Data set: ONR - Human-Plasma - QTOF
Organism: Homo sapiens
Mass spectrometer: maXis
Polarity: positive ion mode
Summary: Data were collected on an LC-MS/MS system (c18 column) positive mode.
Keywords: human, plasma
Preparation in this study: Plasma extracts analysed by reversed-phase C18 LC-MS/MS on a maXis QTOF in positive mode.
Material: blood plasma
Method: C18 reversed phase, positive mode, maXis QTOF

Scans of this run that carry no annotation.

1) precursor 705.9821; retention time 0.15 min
strong (>30%): 644.0098 705.9797
medium (5-30%): 602.0251 622.0220 645.0142
weak (<5%): 646.0135

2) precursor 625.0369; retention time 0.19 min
strong (>30%): 622.0286
medium (5-30%): 540.0057 623.0313
weak (<5%): 477.9887

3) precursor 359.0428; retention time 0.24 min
strong (>30%): 199.9900 269.0477 301.0374 359.0431
medium (5-30%): 132.0027 146.0188 204.0240 243.0311 255.0322 257.0482

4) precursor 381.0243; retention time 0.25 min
strong (>30%): 199.9897 203.0518
medium (5-30%): 80.9475 82.9450 164.9289 255.0325 269.0508 323.0193 337.0351 381.0243

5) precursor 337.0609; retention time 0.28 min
strong (>30%): 132.0022 146.0181 203.0765 204.0235 279.0558 337.0612
medium (5-30%): 138.0513 175.0447 178.0083 233.0511

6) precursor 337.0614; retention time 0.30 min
strong (>30%): 132.0025 175.0442 203.0757 204.0243 279.0558 337.0615
medium (5-30%): 138.0516 146.0178 178.0077 221.0490

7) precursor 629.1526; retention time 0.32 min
strong (>30%): 337.0616
medium (5-30%): 293.0963 315.0790 331.0453 338.0642 375.0117 393.0202
weak (<5%): 160.0594 169.0354

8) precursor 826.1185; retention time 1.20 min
strong (>30%): 188.0696 622.0285
medium (5-30%): 205.0963 623.0333
weak (<5%): 189.0733

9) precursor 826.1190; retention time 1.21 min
strong (>30%): 188.0697 622.0290
medium (5-30%): 205.0960 623.0320

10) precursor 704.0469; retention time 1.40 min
strong (>30%): 644.0123
medium (5-30%): 602.0193 645.0122

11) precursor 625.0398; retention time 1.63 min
strong (>30%): 622.0288
medium (5-30%): 540.0061 623.0315
weak (<5%): 477.9900

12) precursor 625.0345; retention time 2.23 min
strong (>30%): 622.0286
medium (5-30%): 540.0059 623.0316
weak (<5%): 477.9894

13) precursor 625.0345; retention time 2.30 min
strong (>30%): 622.0289
medium (5-30%): 540.0065 623.0311

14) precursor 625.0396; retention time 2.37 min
strong (>30%): 622.0287
medium (5-30%): 540.0060 623.0319
weak (<5%): 477.9890

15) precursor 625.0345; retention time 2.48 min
strong (>30%): 622.0288
medium (5-30%): 540.0057 623.0322
weak (<5%): 477.9898

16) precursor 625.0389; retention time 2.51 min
strong (>30%): 622.0287
medium (5-30%): 540.0060 623.0320
weak (<5%): 477.9881

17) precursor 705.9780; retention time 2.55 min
strong (>30%): 644.0114
medium (5-30%): 602.0149 622.0269 645.0086 705.9885

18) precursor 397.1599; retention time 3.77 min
strong (>30%): 397.1594
medium (5-30%): 361.1831
weak (<5%): 115.9585

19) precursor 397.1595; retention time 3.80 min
strong (>30%): 397.1591
medium (5-30%): 361.1827
weak (<5%): 164.0705 234.1458 362.1846

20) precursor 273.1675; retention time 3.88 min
strong (>30%): 273.1666
medium (5-30%): 271.1518
weak (<5%): 114.0641 131.0006

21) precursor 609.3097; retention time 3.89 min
strong (>30%): 609.3098
weak (<5%): 609.1885

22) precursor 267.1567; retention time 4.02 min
strong (>30%): 267.1568
medium (5-30%): 249.1448
weak (<5%): 201.0974

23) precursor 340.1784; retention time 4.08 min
strong (>30%): 89.0589 195.0986 313.2070

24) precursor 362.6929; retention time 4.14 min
strong (>30%): 218.1513 227.0587 245.0674 362.6919

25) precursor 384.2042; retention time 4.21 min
strong (>30%): 384.2016
medium (5-30%): 218.1139 240.1100 313.2060 381.6951 382.1251

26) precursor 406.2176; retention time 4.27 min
strong (>30%): 406.2166
medium (5-30%): 89.0596 223.0913 224.1284 246.1873 264.1865

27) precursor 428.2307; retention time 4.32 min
strong (>30%): 428.2297
medium (5-30%): 425.2251
weak (<5%): 163.0259 233.0733 262.1291 425.7207

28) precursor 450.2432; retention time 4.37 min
strong (>30%): 450.2432
medium (5-30%): 447.2323
weak (<5%): 89.0604 133.0879 144.0780 240.1133 287.1577 341.2372 436.2721 447.7362

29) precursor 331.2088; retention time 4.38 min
strong (>30%): 331.2089
medium (5-30%): 255.1118 329.1942
weak (<5%): 212.1038 227.0811 227.1166 228.0899 256.1166 283.1069 301.1211

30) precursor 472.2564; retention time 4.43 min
strong (>30%): 472.2565
medium (5-30%): 142.9381 469.2538
weak (<5%): 80.9471 291.2114 428.2325 452.2644 469.7493

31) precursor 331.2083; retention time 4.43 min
strong (>30%): 241.0960 331.2102
medium (5-30%): 213.0990 226.0717 227.1193 229.0981 240.0889 255.1101 283.1055 329.1920

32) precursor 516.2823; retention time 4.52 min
strong (>30%): 516.2835
medium (5-30%): 514.3010
weak (<5%): 144.0764 189.0503 333.0621 367.0400 432.2053 502.2443 513.2792 513.7705

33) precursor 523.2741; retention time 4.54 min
strong (>30%): 523.2726
medium (5-30%): 89.0591 133.0847 144.0746 166.0872 177.1123 494.7664 508.2877
weak (<5%): 155.0983 494.2670

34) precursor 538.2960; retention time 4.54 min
strong (>30%): 538.2957
weak (<5%): 133.0873 177.1107 221.1383 363.2526 535.2844 535.7858 536.2896

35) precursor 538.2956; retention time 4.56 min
strong (>30%): 538.2970
medium (5-30%): 363.2523
weak (<5%): 89.0590 144.0766 271.2051 331.2199 345.2391 364.2501 535.2950 535.7817

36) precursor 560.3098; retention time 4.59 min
strong (>30%): 560.3094
weak (<5%): 89.0608 133.0841 144.0756 177.1116 199.0210 217.0314 387.2134 388.2189 557.3029

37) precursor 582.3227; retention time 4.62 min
strong (>30%): 582.3223
weak (<5%): 89.0586 133.0854 144.0781 166.0910 177.1098 231.0987 415.2255 579.3076 580.3145

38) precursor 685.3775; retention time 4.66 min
strong (>30%): 685.3781
medium (5-30%): 133.0874 169.1370 622.0304 623.0239 683.3309

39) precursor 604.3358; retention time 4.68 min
strong (>30%): 604.3339
medium (5-30%): 601.3306 602.3317
weak (<5%): 133.0824 299.1383 337.0685

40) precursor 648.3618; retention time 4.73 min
strong (>30%): 648.3627
medium (5-30%): 255.0589
weak (<5%): 133.0863 177.1107 229.0757 285.0670 531.1056 645.3391

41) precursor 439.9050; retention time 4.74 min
strong (>30%): 274.2163 438.2856
medium (5-30%): 233.0728 246.2197 275.2186 292.2255
weak (<5%): 249.0457

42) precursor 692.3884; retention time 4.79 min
strong (>30%): 692.3869
medium (5-30%): 622.0252
weak (<5%): 688.8515 689.3846

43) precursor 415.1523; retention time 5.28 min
strong (>30%): 142.9384
medium (5-30%): 145.1018 199.1430 215.1782 253.0737 255.2107 295.1951 331.2176 354.1782

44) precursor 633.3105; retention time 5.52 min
strong (>30%): 199.0218 281.2451 457.2777
medium (5-30%): 181.0117 282.2502 299.1380 300.1425 382.3109 458.2823 633.3146

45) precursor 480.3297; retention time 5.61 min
strong (>30%): 316.2638 480.3305
medium (5-30%): 142.9371 317.2669 334.2747
weak (<5%): 477.2458

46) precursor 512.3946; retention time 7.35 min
strong (>30%): 255.2326 312.2902
medium (5-30%): 102.0904 123.1138 256.2360 313.2923 512.3954
weak (<5%): 339.1566

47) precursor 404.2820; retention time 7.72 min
strong (>30%): 140.0373
medium (5-30%): 141.0382 142.0346 343.2212 345.2350

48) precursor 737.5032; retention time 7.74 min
strong (>30%): 737.5035
weak (<5%): 321.2427 343.2236 442.2294

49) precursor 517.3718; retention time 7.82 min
strong (>30%): 517.3691
medium (5-30%): 343.2211 446.2306
weak (<5%): 344.2233 355.2127 373.2281 447.2312

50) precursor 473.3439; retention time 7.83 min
strong (>30%): 473.3441
medium (5-30%): 140.0376
weak (<5%): 81.0689 321.2396 397.1848

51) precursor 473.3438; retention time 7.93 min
strong (>30%): 473.3449
medium (5-30%): 133.1007 343.2177 415.1831
weak (<5%): 200.9550

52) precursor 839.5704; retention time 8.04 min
strong (>30%): 839.5687
medium (5-30%): 343.2184
weak (<5%): 344.2247

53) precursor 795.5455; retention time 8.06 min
strong (>30%): 795.5439
weak (<5%): 74.9306 343.2230 495.3111 793.5054

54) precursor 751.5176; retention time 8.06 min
strong (>30%): 751.5172
weak (<5%): 256.8195 343.2176

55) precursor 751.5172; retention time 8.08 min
strong (>30%): 751.5183
weak (<5%): 343.2203

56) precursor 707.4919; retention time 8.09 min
strong (>30%): 707.4908

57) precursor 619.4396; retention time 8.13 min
strong (>30%): 477.9890 540.0062 619.4389
medium (5-30%): 331.9541 393.9710 413.9776 415.9716 455.9893 475.9930 558.0157

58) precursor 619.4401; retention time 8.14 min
strong (>30%): 477.9910 540.0068 558.0165 619.4393
medium (5-30%): 331.9540 393.9711 413.9758 415.9740 455.9884 475.9951

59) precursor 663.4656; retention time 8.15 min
strong (>30%): 663.4653
medium (5-30%): 317.2080
weak (<5%): 345.2350 425.2849

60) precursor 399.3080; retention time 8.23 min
strong (>30%): 399.3081
medium (5-30%): 343.2212
weak (<5%): 115.9607 217.1033 311.2907 344.2249

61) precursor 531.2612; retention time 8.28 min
strong (>30%): 531.2617
weak (<5%): 361.2361 362.2417 375.1716 529.3499

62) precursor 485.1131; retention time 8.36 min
strong (>30%): 263.0464 319.1100 375.1724 485.1142
medium (5-30%): 320.1134 376.1740 431.2346 451.3042 482.3138 482.8137

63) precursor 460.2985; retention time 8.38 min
strong (>30%): 299.0640 343.2219
medium (5-30%): 207.0310 223.0641 225.0432 267.0050 281.0507 282.0503 344.2218 460.2968

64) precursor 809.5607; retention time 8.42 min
strong (>30%): 809.5605
weak (<5%): 80.9474 374.7372

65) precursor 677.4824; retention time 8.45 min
strong (>30%): 677.4813
weak (<5%): 371.2429

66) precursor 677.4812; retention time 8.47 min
strong (>30%): 677.4810
weak (<5%): 258.8165 615.4579 675.4396

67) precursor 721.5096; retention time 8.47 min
strong (>30%): 721.5096
weak (<5%): 164.9279

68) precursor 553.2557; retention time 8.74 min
strong (>30%): 553.2563
medium (5-30%): 419.1833 550.6292 551.6331
weak (<5%): 82.9470 138.9084 298.3489 420.1881 471.3636

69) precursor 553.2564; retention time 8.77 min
strong (>30%): 553.2560
medium (5-30%): 419.1826 550.6314 551.6353
weak (<5%): 107.9666 298.3430 420.1841 551.3571

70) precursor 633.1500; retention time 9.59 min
strong (>30%): 633.1507
medium (5-30%): 357.0647
weak (<5%): 223.0619 225.0609 281.0523 287.0094 301.0569 355.0665 356.0691 358.0720

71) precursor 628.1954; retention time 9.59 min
strong (>30%): 223.0630 285.0080 299.0608 355.0697 356.0695
medium (5-30%): 225.0413 266.9978 281.0508 359.0291 371.1000

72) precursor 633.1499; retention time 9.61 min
strong (>30%): 633.1498
medium (5-30%): 357.0677
weak (<5%): 80.9474 184.8879 223.0628 287.0027 299.0721 355.0703 356.0687 373.1070

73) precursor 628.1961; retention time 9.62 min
strong (>30%): 223.0629 355.0724
medium (5-30%): 266.9996 281.0532 285.0095 299.0638 356.0727 357.0674 359.0331 371.1018

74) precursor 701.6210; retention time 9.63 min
strong (>30%): 384.3278 385.3273 401.3531 665.5977
medium (5-30%): 187.1501 355.3006 402.3542 666.6050 699.4786 699.9783

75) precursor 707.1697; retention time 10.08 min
strong (>30%): 707.1691
medium (5-30%): 357.0679
weak (<5%): 223.0614 299.0606 341.0174 355.0691 356.0707 358.0666 359.0285 361.0256

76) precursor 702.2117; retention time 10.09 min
strong (>30%): 223.0629 299.0627 341.0174 355.0697 356.0696 359.0285 371.1010
medium (5-30%): 281.0489 285.0092 429.0881

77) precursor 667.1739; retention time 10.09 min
strong (>30%): 341.0176 355.0673 359.0280 429.0867
medium (5-30%): 149.0437 225.0426 239.0943 266.9993 342.0187 360.0294

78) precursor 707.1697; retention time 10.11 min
strong (>30%): 707.1691
medium (5-30%): 357.0699
weak (<5%): 223.0646 224.0647 299.0620 343.0172 355.0720 356.0722 360.0316 373.0943

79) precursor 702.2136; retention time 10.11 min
strong (>30%): 223.0634 355.0703
medium (5-30%): 281.0513 285.0099 299.0603 341.0157 356.0698 359.0284 371.1005 429.0884

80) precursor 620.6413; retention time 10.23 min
strong (>30%): 477.9884 540.0064
medium (5-30%): 331.9536 393.9695 413.9763 415.9722 455.9874 475.9928 541.0089 558.0167

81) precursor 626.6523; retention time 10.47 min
strong (>30%): 623.0317 624.0325
medium (5-30%): 541.0109 542.0129 559.0182 625.0400
weak (<5%): 476.9942 478.9931 622.0300

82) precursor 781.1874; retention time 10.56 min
strong (>30%): 781.1873
medium (5-30%): 355.0707 356.0677 357.0674
weak (<5%): 223.0618 224.0641 225.0618 299.0617 371.0984 373.0974

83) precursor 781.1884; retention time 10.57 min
strong (>30%): 781.1875
medium (5-30%): 355.0688 356.0709 357.0676
weak (<5%): 223.0627 299.0617 341.0201 359.0301 361.0262 371.1016

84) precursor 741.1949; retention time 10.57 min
strong (>30%): 147.0649 149.0443 281.0507 299.0619 341.0177 359.0292 415.0366
medium (5-30%): 239.0938 282.0524 300.0615

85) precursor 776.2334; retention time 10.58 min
strong (>30%): 355.0691 356.0708 359.0280
medium (5-30%): 223.0634 281.0518 299.0619 341.0187 357.0692 371.1008 429.0887

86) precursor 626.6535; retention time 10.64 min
strong (>30%): 623.0316 624.0343
medium (5-30%): 478.9897 541.0104 542.0156 559.0205 625.0332
weak (<5%): 476.9951 540.0004 622.0272

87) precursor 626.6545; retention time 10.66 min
strong (>30%): 623.0317 624.0345
medium (5-30%): 541.0114 542.0116 625.0330
weak (<5%): 476.9978 478.9916 540.0064 559.0175 622.0284

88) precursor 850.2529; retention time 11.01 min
strong (>30%): 355.0700 356.0692 371.1011
medium (5-30%): 223.0631 285.0099 299.0627 357.0718 359.0285 429.0889 445.1169

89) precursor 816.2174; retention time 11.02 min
strong (>30%): 221.0831 299.0609 355.0690 356.0703
medium (5-30%): 147.0660 239.0940 281.0533 282.0518 357.0690 359.0263

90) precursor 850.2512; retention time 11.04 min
strong (>30%): 355.0696 356.0701 371.1005
medium (5-30%): 223.0647 281.0517 285.0082 299.0616 357.0667 359.0265 429.0875

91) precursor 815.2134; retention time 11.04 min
strong (>30%): 149.0425 239.0938 299.0606 355.0697 356.0693
medium (5-30%): 221.0840 225.0412 281.0484 285.0095 359.0278

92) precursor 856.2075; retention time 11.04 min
strong (>30%): 357.0658 856.2066
medium (5-30%): 190.9026 223.0623 281.0501 287.0085 355.0696 356.0717 371.0966 431.0898

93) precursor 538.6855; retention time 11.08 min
strong (>30%): 282.2789
medium (5-30%): 281.2961 283.2843 299.3034 318.7891 336.8028 363.7889 381.7876 408.7854 453.7816

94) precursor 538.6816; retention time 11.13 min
strong (>30%): 282.2791
medium (5-30%): 281.2970 283.2810 299.3047 318.7910 363.7842 381.7934 408.7849 426.7923 453.7846

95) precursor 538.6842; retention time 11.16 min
strong (>30%): 282.2798
medium (5-30%): 281.2944 283.2817 299.3071 318.7896 336.8027 363.7913 381.7967 408.7856 453.7796

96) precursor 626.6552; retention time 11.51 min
strong (>30%): 623.0332 624.0320
medium (5-30%): 190.9009 478.9922 541.0089 542.0049 625.0338
weak (<5%): 394.9739 540.0075 559.0247

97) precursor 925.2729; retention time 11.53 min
strong (>30%): 355.0707 356.0692 371.1011 429.0882
medium (5-30%): 281.0510 299.0621 357.0679 359.0284 372.1007 430.0887

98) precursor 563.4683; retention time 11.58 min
strong (>30%): 209.1164 237.1111 310.3134
medium (5-30%): 181.0502 210.1186 238.1153 282.2804 293.1766 560.5221 561.3963

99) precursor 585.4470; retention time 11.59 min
strong (>30%): 585.4481
medium (5-30%): 80.9487 82.9440 190.9012 529.3900
weak (<5%): 123.0447 195.0989

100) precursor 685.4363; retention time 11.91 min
strong (>30%): 685.4362

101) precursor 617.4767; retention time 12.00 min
strong (>30%): 540.0082 559.5172 560.5205
medium (5-30%): 413.9781 415.9740 455.9906 475.9894 477.9878 558.0157 615.5813

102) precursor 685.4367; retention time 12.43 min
strong (>30%): 685.4330
weak (<5%): 158.9578 226.9488

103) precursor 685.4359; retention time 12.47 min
strong (>30%): 685.4373
medium (5-30%): 158.9634 683.6327
weak (<5%): 82.9452 683.4330

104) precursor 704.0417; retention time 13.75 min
strong (>30%): 644.0104
medium (5-30%): 582.0134 602.0208 645.0170
weak (<5%): 603.0245 622.0346 646.0331

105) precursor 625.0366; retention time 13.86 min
strong (>30%): 622.0289
medium (5-30%): 540.0062 623.0317

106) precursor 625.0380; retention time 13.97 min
strong (>30%): 622.0287
medium (5-30%): 540.0055 623.0319
weak (<5%): 477.9895

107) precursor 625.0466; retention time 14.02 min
strong (>30%): 622.0370
medium (5-30%): 540.0129 623.0397
weak (<5%): 477.9953
